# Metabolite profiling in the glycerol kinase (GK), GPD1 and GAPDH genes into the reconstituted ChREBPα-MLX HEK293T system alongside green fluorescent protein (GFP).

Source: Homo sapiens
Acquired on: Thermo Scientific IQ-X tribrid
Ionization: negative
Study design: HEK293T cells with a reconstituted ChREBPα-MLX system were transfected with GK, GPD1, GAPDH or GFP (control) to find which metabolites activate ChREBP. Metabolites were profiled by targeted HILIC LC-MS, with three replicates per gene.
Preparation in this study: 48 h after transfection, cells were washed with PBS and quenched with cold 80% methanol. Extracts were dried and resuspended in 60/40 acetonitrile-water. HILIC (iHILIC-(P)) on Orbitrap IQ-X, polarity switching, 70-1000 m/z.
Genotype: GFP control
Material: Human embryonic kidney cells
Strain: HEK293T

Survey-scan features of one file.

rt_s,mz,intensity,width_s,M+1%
459,87.009,1.4e5,19,-
459,315.081,1.2e5,7,-
459,85.029,4.6e4,14,-
459,96.977,4.4e4,9,-
459,145.580,3.0e4,9,-
459,87.045,2.7e4,7,-
459,110.025,2.6e4,31,-
459,335.075,2.4e4,6,-
459,434.123,2.4e4,7,-
459,140.047,1.7e4,17,-
459,105.997,1.5e4,19,-
459,83.014,1.5e4,17,-
459,89.018,1.5e4,12,-
459,97.030,1.4e4,19,-
461,96.009,1.6e5,10,-
461,808.170,1.0e5,6,-
461,105.002,9.1e4,7,-
461,184.002,9.0e4,9,-
461,168.028,4.6e4,10,-
461,847.109,3.4e4,7,-
461,84.009,3.1e4,16,-
461,855.141,2.7e4,6,-
461,123.020,1.8e4,9,-
461,94.982,1.6e4,13,-
461,209.012,1.5e4,6,-
462,73.567,5.6e4,6,-
462,191.056,4.0e4,7,-
462,247.039,3.2e4,7,-
462,172.025,2.7e4,6,-
462,159.030,2.5e4,6,-
463,698.078,3.6e4,9,-
463,291.083,1.8e4,6,-
463,576.030,1.8e4,6,-
463,662.603,1.5e4,6,-
463,166.029,1.5e4,7,-
463,558.064,1.3e4,9,-
465,578.009,3.0e4,6,-
465,175.037,2.9e4,7,-
465,193.018,2.6e4,7,-
466,837.149,1.1e5,7,34
466,715.101,1.8e4,6,-
468,795.139,3.2e4,6,-
468,448.168,2.3e4,9,-
468,412.031,1.9e4,7,-
469,71.014,1.2e5,6,-
469,175.038,1.0e5,7,-
469,96.993,5.0e4,9,-
469,211.997,4.4e4,7,-
469,72.009,4.2e4,10,-
469,89.021,3.9e4,7,-
469,70.030,3.4e4,6,-
469,387.045,3.3e4,6,-
469,169.986,2.7e4,6,-
469,196.023,2.6e4,7,-
469,345.034,2.5e4,6,-
469,371.071,2.1e4,6,-
469,154.012,2.0e4,7,-
469,519.080,1.7e4,6,-
469,174.650,1.7e4,10,-
469,89.037,1.6e4,7,-
469,173.435,1.6e4,10,-
469,329.060,1.5e4,6,-
469,329.030,1.4e4,6,-
469,196.073,1.4e4,7,-
472,174.048,1.9e5,12,7
472,468.129,9.2e4,9,20
472,174.057,2.4e4,12,-
472,114.024,1.8e4,10,-
472,130.055,1.7e4,10,-
474,160.061,2.2e5,9,8
474,102.020,1.8e5,7,3
474,131.035,1.1e5,9,17
474,173.009,9.3e4,6,-
474,243.099,8.6e4,6,-
474,111.009,5.1e4,6,-
474,308.099,4.3e4,7,-
474,580.121,3.4e4,6,-
474,130.053,2.6e4,15,-
474,213.017,2.0e4,10,-
474,75.022,1.8e4,7,-
474,283.105,1.6e4,13,-
475,249.985,1.4e5,6,-
475,146.028,1.1e5,9,-
475,144.067,8.5e4,7,-
475,113.025,7.0e4,7,-
475,247.094,6.5e4,7,-
475,90.986,6.2e4,6,-
475,188.056,6.1e4,6,-
475,162.041,5.3e4,7,-
475,144.030,4.8e4,7,-
475,86.025,3.5e4,7,-
475,84.045,3.2e4,12,-
475,113.038,2.4e4,6,-
475,163.007,2.3e4,6,-
475,134.895,2.1e4,4,-
475,183.974,2.0e4,7,-
475,463.097,1.8e4,4,-
475,197.013,1.7e4,6,-
475,114.058,1.3e4,15,-
475,215.067,1.3e4,6,-
477,177.040,7.7e4,10,-
477,217.083,5.1e4,7,-
477,254.698,4.5e4,7,-
477,261.073,3.9e4,6,-
477,157.014,3.9e4,7,-
477,100.986,2.5e4,6,-
477,231.062,2.1e4,7,-
478,437.961,4.2e4,9,12
478,450.173,3.9e4,10,20
478,474.083,1.6e4,6,-
478,237.055,1.3e4,8,-
480,243.027,1.6e5,8,6
480,337.093,7.1e4,8,-
480,257.091,6.1e4,9,9
480,229.029,4.5e4,9,-
480,343.091,4.1e4,8,-
480,373.084,1.8e4,8,-
480,739.215,1.6e4,6,-
480,141.049,1.3e4,9,-
481,763.246,1.4e5,8,24
481,140.012,3.2e4,8,-
481,795.236,2.6e4,6,-
481,584.167,2.5e4,8,-
481,271.106,1.6e4,11,-
481,580.180,1.6e4,8,-
481,628.156,1.5e4,8,-
483,397.114,2.2e5,8,9
483,218.035,1.8e5,9,5
483,233.078,1.7e5,6,9
483,242.080,1.4e5,9,7
483,445.091,1.4e5,8,-
483,306.051,1.4e5,9,7
483,228.064,1.1e5,9,7
483,272.090,1.0e5,9,9
483,591.196,9.0e4,8,21
483,914.321,5.7e4,6,-
483,98.974,5.5e4,9,-
483,200.069,5.3e4,11,-
483,269.089,4.4e4,8,-
483,612.170,4.3e4,8,-
483,288.084,3.6e4,6,-
483,226.049,3.3e4,9,-
483,365.125,3.0e4,8,-
483,774.262,2.6e4,8,-
483,184.038,2.6e4,9,-
483,209.070,2.5e4,8,-
483,138.980,2.5e4,9,-
483,134.925,2.5e4,17,-
483,608.211,2.4e4,8,-
483,229.059,2.2e4,9,-
483,489.117,2.2e4,8,-
483,123.993,2.0e4,9,-
483,167.035,2.0e4,9,-
483,152.996,1.7e4,12,-
483,166.014,1.5e4,8,-
483,351.109,1.5e4,8,-
483,196.926,1.4e4,11,-
483,429.104,1.4e4,6,-
483,408.130,1.3e4,6,-
484,307.115,2.0e5,9,12
484,103.004,1.9e5,9,3
484,720.204,1.3e5,7,20
484,300.049,8.0e4,9,9
484,569.128,5.1e4,6,-
484,229.083,4.2e4,14,11
484,903.270,3.6e4,6,-
484,752.194,3.3e4,6,-
486,386.062,1.4e5,6,-
486,537.138,8.2e4,7,15
486,170.996,6.2e4,8,-
486,892.217,3.0e4,5,-
486,170.994,2.4e4,5,-
486,171.017,2.2e4,9,-
487,526.086,1.5e5,6,13
487,709.152,8.2e4,6,21
487,479.128,5.3e4,6,-
487,225.099,5.1e4,9,11
487,698.099,4.3e4,6,-
487,351.006,3.2e4,5,-
487,478.090,3.2e4,8,-
487,881.165,2.3e4,6,-
487,248.984,1.8e4,8,-
489,319.043,1.1e5,6,-
489,73.029,4.7e4,11,-
489,359.168,4.2e4,8,16
489,208.962,3.8e4,8,-
489,197.003,3.6e4,8,-
489,270.932,3.4e4,6,-
489,99.009,3.0e4,12,-
489,212.963,2.7e4,8,-
489,410.027,2.3e4,8,-
489,192.988,2.0e4,8,-
489,205.035,1.9e4,11,-
489,193.035,1.9e4,15,-
489,366.965,1.9e4,6,-
489,256.970,1.8e4,8,-
489,274.980,1.7e4,8,-
489,173.540,1.6e4,8,-
489,402.072,1.6e4,6,-
489,640.143,1.6e4,6,-
